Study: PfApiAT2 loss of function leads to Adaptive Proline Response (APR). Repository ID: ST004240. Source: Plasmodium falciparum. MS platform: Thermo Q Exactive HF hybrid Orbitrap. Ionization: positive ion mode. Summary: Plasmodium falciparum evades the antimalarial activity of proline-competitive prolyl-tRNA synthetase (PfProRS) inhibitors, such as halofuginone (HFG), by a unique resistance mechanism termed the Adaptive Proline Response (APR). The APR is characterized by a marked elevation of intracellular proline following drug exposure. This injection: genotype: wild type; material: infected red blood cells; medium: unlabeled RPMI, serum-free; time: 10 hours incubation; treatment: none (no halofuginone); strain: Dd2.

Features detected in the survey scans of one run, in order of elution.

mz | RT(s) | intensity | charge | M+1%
685.173 | 211 | 1.1e6 | 1 | 41
669.150 | 211 | 2.5e5 | - | -
632.170 | 211 | 2.2e6 | - | -
633.173 | 212 | 9.7e5 | - | -
208.064 | 212 | 8.4e5 | - | -
186.213 | 212 | 3.8e5 | - | -
186.230 | 213 | 3.8e5 | - | -
80.049 | 214 | 5.3e5 | - | -
687.170 | 214 | 3.9e5 | - | -
158.027 | 214 | 3.5e6 | - | -
124.087 | 214 | 1.7e6 | - | -
186.232 | 215 | 2.5e5 | - | -
108.081 | 215 | 1.5e6 | - | -
124.087 | 215 | 1.7e6 | - | -
80.049 | 216 | 3.4e6 | - | -
118.065 | 217 | 6.8e5 | - | -
209.138 | 218 | 2.9e5 | - | -
124.087 | 218 | 1.9e6 | - | -
102.128 | 218 | 5.0e5 | - | -
74.096 | 218 | 2.1e6 | - | -
138.055 | 218 | 3.4e5 | - | -
115.095 | 219 | 1.6e6 | - | -
274.176 | 220 | 3.9e5 | - | -
108.081 | 220 | 1.7e6 | - | -
130.159 | 220 | 1.6e6 | - | -
118.065 | 220 | 6.6e5 | - | -
186.213 | 220 | 4.8e5 | - | -
187.218 | 220 | 2.5e5 | - | -
124.087 | 220 | 2.3e6 | - | -
250.987 | 220 | 1.4e6 | - | -
334.293 | 220 | 2.5e5 | - | -
81.053 | 221 | 6.6e5 | - | -
115.095 | 221 | 1.3e6 | - | -
187.218 | 222 | 2.6e5 | - | -
334.302 | 222 | 4.2e5 | - | -
124.087 | 223 | 3.0e6 | - | -
74.096 | 223 | 2.7e6 | - | -
186.215 | 223 | 5.5e5 | - | -
123.081 | 223 | 3.8e5 | - | -
679.178 | 223 | 1.6e6 | - | -
733.177 | 223 | 7.1e5 | - | -
265.003 | 223 | 5.8e5 | - | -
123.056 | 224 | 1.1e6 | - | -
124.087 | 224 | 3.4e6 | - | -
186.213 | 224 | 6.2e5 | - | -
108.081 | 225 | 1.7e6 | - | -
186.218 | 225 | 1.3e6 | - | -
734.179 | 225 | 3.6e5 | 1 | 29
124.039 | 225 | 6.7e5 | - | -
100.076 | 225 | 3.3e5 | - | -
124.087 | 225 | 3.5e6 | - | -
74.096 | 225 | 2.8e6 | - | -
214.085 | 226 | 3.8e5 | - | -
731.179 | 226 | 2.0e6 | 1 | 41
678.175 | 226 | 3.4e6 | - | -
124.039 | 226 | 8.5e5 | 1 | 8
81.053 | 226 | 5.6e5 | - | -
714.152 | 226 | 5.0e5 | 1 | 39
80.948 | 227 | 3.6e5 | - | -
186.213 | 227 | 6.5e5 | - | -
759.209 | 227 | 2.8e5 | - | -
680.181 | 228 | 3.5e5 | - | -
118.065 | 228 | 6.6e5 | - | -
124.039 | 228 | 8.2e5 | - | -
170.081 | 229 | 7.9e5 | - | -
214.080 | 229 | 2.8e5 | - | -
108.081 | 230 | 2.0e6 | - | -
187.218 | 230 | 3.3e5 | 1 | 17
108.081 | 230 | 2.2e6 | - | -
334.331 | 231 | 3.6e5 | - | -
214.085 | 231 | 3.9e5 | - | -
74.096 | 233 | 2.4e6 | - | -
186.213 | 233 | 7.9e5 | - | -
187.218 | 233 | 3.5e5 | - | -
124.059 | 233 | 2.8e5 | - | -
187.218 | 233 | 3.3e5 | - | -
194.067 | 234 | 9.3e5 | - | -
74.096 | 234 | 2.3e6 | - | -
334.331 | 234 | 3.9e5 | - | -
118.065 | 236 | 6.8e5 | - | -
151.096 | 236 | 1.8e6 | - | -
187.218 | 237 | 3.8e5 | - | -
334.326 | 238 | 3.3e5 | - | -
662.201 | 238 | 4.6e5 | - | -
720.200 | 238 | 3.5e5 | - | -
73.798 | 238 | 2.7e5 | - | -
702.169 | 239 | 2.7e5 | 1 | 46
187.219 | 239 | 4.0e5 | - | -
80.948 | 239 | 3.4e5 | - | -
74.096 | 240 | 2.7e6 | - | -
700.171 | 240 | 7.4e5 | 1 | 39
666.203 | 240 | 7.3e5 | - | -
745.231 | 240 | 3.9e5 | - | -
717.199 | 241 | 2.3e6 | 1 | 41
618.154 | 241 | 2.3e6 | 1 | 39
173.078 | 241 | 2.9e5 | - | -
74.096 | 241 | 2.3e6 | - | -
186.213 | 241 | 9.0e5 | - | -
699.164 | 241 | 4.8e5 | - | -
671.155 | 241 | 4.7e5 | 1 | 54
89.060 | 242 | 3.4e5 | - | -
654.131 | 243 | 1.2e6 | - | -
186.214 | 243 | 8.6e5 | - | -
656.129 | 243 | 4.7e5 | - | -
187.219 | 243 | 4.1e5 | - | -
334.293 | 244 | 4.7e5 | - | -
664.160 | 244 | 4.3e5 | 1 | 40
74.096 | 245 | 2.9e6 | - | -
186.213 | 245 | 9.5e5 | - | -
74.096 | 246 | 2.5e6 | - | -
655.135 | 246 | 4.9e5 | - | -
139.050 | 246 | 9.6e5 | - | -
74.096 | 247 | 2.3e6 | - | -
118.065 | 247 | 7.3e5 | - | -
125.090 | 247 | 2.9e5 | - | -
339.288 | 248 | 2.7e5 | - | -
74.096 | 248 | 2.5e6 | - | -
108.081 | 249 | 2.7e6 | - | -
334.283 | 249 | 2.7e5 | - | -
121.040 | 250 | 9.3e5 | - | -
139.050 | 250 | 9.1e5 | - | -
187.219 | 250 | 5.2e5 | - | -
214.180 | 250 | 3.3e5 | 1 | 15
124.087 | 250 | 3.6e6 | - | -
124.087 | 254 | 3.5e6 | - | -
686.157 | 254 | 4.1e5 | 1 | 27
685.148 | 254 | 3.6e5 | - | -
648.164 | 254 | 3.1e5 | - | -
703.184 | 254 | 1.2e6 | 1 | 41
187.218 | 254 | 5.8e5 | - | -
83.576 | 254 | 3.1e5 | - | -
186.213 | 256 | 1.2e6 | - | -
334.326 | 256 | 5.8e5 | - | -
89.060 | 256 | 3.5e5 | - | -
108.081 | 256 | 2.7e6 | - | -
133.086 | 257 | 4.5e5 | - | -
187.219 | 257 | 6.2e5 | - | -
334.283 | 257 | 2.8e5 | - | -
107.070 | 257 | 3.1e5 | - | -
299.100 | 258 | 5.5e5 | 1 | 10
124.087 | 258 | 3.5e6 | - | -
107.070 | 259 | 3.1e5 | - | -
187.218 | 260 | 5.8e5 | - | -
213.087 | 260 | 2.9e5 | - | -
74.096 | 261 | 3.3e6 | - | -
669.179 | 261 | 3.1e6 | 1 | 42
186.213 | 261 | 1.3e6 | - | -
652.151 | 261 | 1.0e6 | 1 | 27
651.144 | 261 | 7.6e5 | - | -
614.180 | 261 | 5.5e5 | 1 | 47
697.209 | 261 | 5.1e5 | 1 | 46
667.137 | 261 | 2.6e5 | - | -
86.095 | 262 | 2.4e5 | - | -
124.087 | 262 | 3.4e6 | - | -
186.213 | 262 | 1.7e6 | - | -
217.104 | 262 | 9.2e5 | - | -
187.218 | 262 | 6.7e5 | - | -
196.126 | 262 | 5.4e5 | 1 | 19
136.062 | 262 | 4.3e5 | - | -
89.060 | 262 | 3.5e5 | - | -
339.117 | 264 | 4.1e5 | - | -
74.096 | 264 | 2.7e6 | - | -
165.087 | 264 | 2.5e5 | - | -
353.047 | 265 | 4.3e5 | 1 | 23
114.092 | 265 | 4.1e5 | - | -
124.087 | 265 | 3.2e6 | - | -
186.235 | 265 | 3.2e5 | - | -
74.096 | 265 | 3.0e6 | - | -
83.576 | 265 | 4.7e5 | - | -
122.081 | 265 | 2.3e5 | - | -
214.085 | 266 | 6.3e5 | - | -
214.081 | 267 | 2.6e5 | - | -
216.096 | 267 | 2.7e5 | - | -
86.095 | 268 | 3.8e5 | - | -
80.948 | 268 | 5.2e5 | - | -
124.087 | 269 | 2.8e6 | - | -
186.213 | 269 | 2.3e6 | - | -
83.576 | 269 | 5.6e5 | - | -
448.050 | 269 | 3.0e5 | - | -
187.218 | 269 | 9.4e5 | - | -
149.023 | 269 | 2.4e5 | - | -
334.283 | 270 | 5.5e5 | - | -
284.347 | 271 | 2.8e5 | - | -
217.088 | 271 | 2.8e5 | - | -
715.061 | 272 | 3.0e5 | - | -
74.096 | 272 | 3.5e6 | - | -
187.218 | 273 | 1.1e6 | - | -
334.277 | 273 | 4.7e5 | - | -
186.238 | 273 | 3.9e5 | - | -
338.341 | 273 | 3.6e5 | - | -
284.314 | 273 | 3.5e5 | - | -
550.628 | 273 | 4.0e5 | - | -
214.079 | 273 | 2.9e5 | - | -
334.271 | 273 | 2.6e5 | - | -
148.060 | 273 | 2.4e5 | - | -
342.043 | 274 | 2.5e5 | - | -
186.213 | 274 | 2.6e6 | - | -
139.050 | 274 | 1.4e6 | - | -
118.065 | 274 | 1.1e6 | - | -
83.576 | 274 | 8.7e5 | - | -
190.071 | 274 | 7.4e5 | - | -
444.056 | 274 | 4.6e5 | - | -
284.347 | 274 | 3.7e5 | - | -
713.064 | 274 | 3.0e5 | - | -
220.081 | 276 | 6.5e5 | - | -
335.330 | 276 | 4.7e5 | - | -
334.342 | 276 | 4.5e5 | - | -
172.060 | 276 | 2.9e5 | - | -
186.213 | 277 | 2.9e6 | - | -
86.095 | 277 | 5.8e5 | - | -
98.512 | 277 | 4.0e5 | - | -
625.517 | 277 | 3.5e5 | - | -
218.211 | 277 | 2.9e5 | - | -
184.206 | 277 | 2.7e5 | - | -
312.362 | 277 | 2.6e5 | - | -
760.582 | 277 | 2.4e5 | - | -
360.362 | 277 | 2.3e5 | - | -
669.179 | 277 | 2.2e6 | 1 | 32
652.151 | 277 | 7.5e5 | - | -
614.180 | 277 | 5.4e5 | - | -
697.208 | 277 | 4.7e5 | - | -
654.148 | 277 | 3.5e5 | - | -
339.288 | 277 | 3.5e5 | - | -
338.341 | 277 | 2.7e5 | - | -
110.020 | 278 | 3.6e5 | - | -
104.107 | 278 | 3.3e5 | - | -
599.503 | 278 | 1.1e6 | 1 | 56
284.314 | 278 | 4.8e5 | - | -
597.486 | 278 | 4.4e5 | - | -
313.273 | 278 | 3.7e5 | - | -
410.412 | 278 | 2.9e5 | - | -
298.346 | 278 | 2.8e5 | - | -
603.534 | 278 | 1.1e6 | - | -
334.336 | 278 | 8.6e5 | - | -
602.522 | 279 | 7.2e5 | - | -
575.502 | 279 | 5.5e5 | 1 | 40
100.112 | 279 | 2.6e5 | - | -
348.325 | 279 | 2.5e5 | - | -
601.518 | 280 | 1.9e6 | - | -
335.292 | 280 | 6.1e5 | - | -
332.330 | 280 | 5.6e5 | - | -
573.486 | 280 | 4.5e5 | 1 | 43
577.517 | 280 | 3.3e5 | 1 | 60
362.341 | 280 | 8.8e5 | 1 | 22
159.030 | 280 | 4.8e5 | - | -
604.537 | 280 | 4.5e5 | - | -
333.618 | 280 | 2.9e5 | - | -
216.085 | 280 | 2.0e6 | - | -
141.000 | 281 | 1.8e6 | - | -
182.081 | 281 | 7.5e5 | - | -
160.022 | 281 | 3.8e5 | - | -
270.315 | 281 | 6.1e5 | - | -
83.827 | 281 | 2.8e5 | - | -
83.576 | 281 | 1.1e6 | - | -
335.008 | 281 | 2.7e5 | - | -
186.250 | 281 | 2.4e5 | - | -
186.202 | 282 | 3.9e5 | - | -
186.291 | 282 | 2.7e5 | - | -
409.409 | 282 | 8.0e5 | 1 | 29
350.305 | 282 | 7.3e5 | - | -
170.154 | 282 | 3.3e5 | - | -
407.412 | 282 | 2.8e6 | - | -
446.053 | 282 | 5.0e5 | - | -
304.299 | 282 | 3.6e5 | - | -
186.250 | 282 | 3.1e5 | - | -
272.294 | 282 | 2.4e5 | - | -
186.238 | 283 | 5.1e5 | - | -
212.074 | 283 | 2.5e5 | - | -
187.219 | 283 | 1.7e6 | - | -
187.234 | 283 | 4.4e5 | - | -
200.237 | 283 | 3.9e5 | - | -
187.216 | 283 | 3.1e5 | - | -
249.184 | 283 | 2.5e5 | - | -
331.303 | 283 | 2.4e5 | - | -
359.305 | 284 | 2.8e5 | - | -
203.220 | 284 | 2.2e6 | - | -
330.299 | 284 | 9.8e5 | - | -
86.095 | 284 | 9.1e5 | - | -
408.415 | 284 | 6.7e5 | - | -
368.424 | 284 | 5.7e5 | - | -
349.292 | 284 | 4.2e5 | - | -
142.159 | 284 | 3.7e5 | - | -
234.221 | 284 | 2.5e5 | - | -
377.145 | 284 | 7.4e5 | - | -
185.934 | 284 | 5.0e5 | - | -
186.512 | 284 | 4.7e5 | - | -
286.273 | 284 | 3.3e5 | - | -
338.049 | 285 | 7.4e5 | - | -
230.247 | 285 | 5.2e5 | - | -
499.056 | 285 | 3.9e5 | - | -
134.045 | 285 | 3.4e6 | - | -
217.088 | 285 | 2.6e5 | - | -
713.064 | 285 | 2.3e5 | - | -
86.096 | 285 | 7.5e5 | - | -
188.221 | 285 | 2.9e5 | - | -
124.087 | 285 | 1.6e6 | - | -
128.143 | 285 | 5.8e5 | - | -
340.046 | 285 | 5.7e5 | - | -
214.079 | 285 | 2.8e5 | - | -
168.065 | 286 | 2.7e6 | - | -
348.289 | 286 | 1.6e6 | - | -
244.263 | 286 | 8.1e5 | - | -
284.314 | 286 | 6.8e5 | - | -
102.128 | 286 | 1.9e6 | - | -
316.320 | 286 | 2.8e6 | 1 | 22
102.128 | 287 | 2.1e6 | - | -
212.074 | 287 | 2.7e5 | - | -
116.034 | 288 | 1.1e6 | - | -
200.201 | 288 | 9.6e5 | 1 | 13
218.211 | 288 | 4.6e5 | - | -
71.081 | 288 | 3.0e5 | - | -
159.040 | 288 | 1.7e6 | - | -
151.058 | 288 | 5.6e5 | - | -
199.032 | 288 | 2.7e5 | - | -
131.162 | 288 | 3.4e6 | - | -
88.039 | 288 | 1.1e6 | - | -
338.341 | 289 | 5.1e5 | - | -
104.107 | 289 | 2.9e5 | - | -
274.274 | 289 | 2.5e5 | - | -
239.148 | 289 | 1.8e6 | - | -
228.268 | 289 | 1.1e6 | 1 | 16
367.237 | 289 | 3.4e5 | 1 | 29
130.164 | 289 | 2.7e5 | - | -
100.112 | 289 | 2.6e5 | - | -
144.174 | 289 | 2.5e5 | - | -
102.128 | 290 | 2.8e6 | - | -
144.982 | 290 | 1.2e6 | 1 | 5
122.081 | 290 | 2.4e5 | - | -
144.138 | 290 | 3.3e5 | - | -
230.140 | 291 | 2.0e6 | 1 | 12
124.087 | 291 | 1.5e6 | - | -
298.310 | 291 | 1.4e6 | 1 | 24
164.056 | 291 | 8.8e5 | 1 | 9
261.130 | 291 | 5.6e5 | - | -
336.052 | 291 | 3.2e5 | - | -
100.112 | 291 | 3.0e5 | - | -
139.123 | 291 | 2.8e5 | - | -
83.060 | 291 | 6.1e5 | - | -
138.049 | 292 | 1.8e6 | - | -
214.100 | 292 | 2.5e5 | - | -
83.060 | 293 | 4.6e5 | - | -
102.128 | 293 | 3.1e6 | 1 | 8
138.042 | 293 | 1.2e6 | - | -
158.096 | 293 | 9.2e5 | 1 | 11
124.087 | 293 | 1.6e6 | - | -
122.097 | 293 | 1.1e6 | 1 | 8
146.154 | 293 | 7.1e5 | 1 | 12
300.325 | 293 | 3.4e5 | 1 | 18
175.071 | 294 | 8.8e5 | - | -
102.128 | 294 | 3.1e6 | - | -
165.113 | 294 | 8.4e5 | - | -
104.107 | 294 | 3.6e5 | - | -
159.027 | 294 | 3.5e5 | - | -
110.035 | 294 | 3.1e5 | - | -
119.035 | 295 | 4.3e5 | - | -
198.097 | 295 | 2.5e5 | - | -
138.042 | 295 | 2.2e6 | - | -
147.076 | 295 | 4.4e5 | - | -
189.087 | 295 | 3.0e5 | - | -
742.537 | 295 | 2.3e5 | - | -
313.273 | 295 | 7.0e5 | - | -
282.278 | 295 | 3.7e5 | - | -
690.504 | 295 | 2.4e5 | - | -
339.288 | 295 | 2.5e6 | 1 | 23
655.507 | 295 | 5.1e5 | 1 | 44
173.021 | 295 | 4.5e5 | - | -
766.557 | 296 | 3.6e6 | 1 | 46
790.557 | 296 | 3.2e6 | 1 | 44
775.546 | 296 | 2.9e6 | 1 | 50
793.577 | 296 | 2.6e6 | - | -
623.502 | 296 | 2.1e6 | 1 | 41
788.542 | 296 | 1.7e6 | 1 | 42
797.529 | 296 | 1.5e6 | 1 | 44
653.549 | 296 | 1.4e6 | - | -
550.491 | 296 | 1.2e6 | 1 | 15
590.521 | 296 | 9.5e5 | - | -
629.490 | 296 | 7.6e5 | 1 | 44
795.514 | 296 | 7.4e5 | 1 | 39
769.499 | 296 | 7.3e5 | 1 | 47
580.528 | 296 | 6.9e5 | 1 | 11
786.527 | 296 | 5.1e5 | 1 | 31
649.518 | 296 | 5.1e5 | 1 | 42
493.292 | 296 | 4.1e5 | 1 | 29
793.498 | 296 | 3.6e5 | 1 | 42
593.540 | 296 | 3.4e5 | - | -
621.487 | 296 | 3.3e5 | 1 | 54
561.486 | 296 | 2.7e5 | - | -
419.255 | 296 | 2.5e5 | - | -
341.304 | 296 | 2.3e5 | - | -
773.530 | 296 | 1.7e6 | 1 | 55
771.514 | 296 | 1.5e6 | 1 | 50
475.281 | 296 | 4.7e5 | 1 | 25
718.537 | 296 | 3.4e5 | 1 | 49
547.472 | 296 | 2.9e5 | 1 | 40
653.491 | 296 | 2.7e5 | 1 | 36
749.530 | 296 | 2.4e6 | 1 | 48
747.516 | 296 | 1.2e6 | 1 | 46
629.548 | 296 | 8.5e5 | 1 | 37
587.503 | 296 | 5.7e5 | - | -
745.500 | 296 | 4.0e5 | 1 | 53
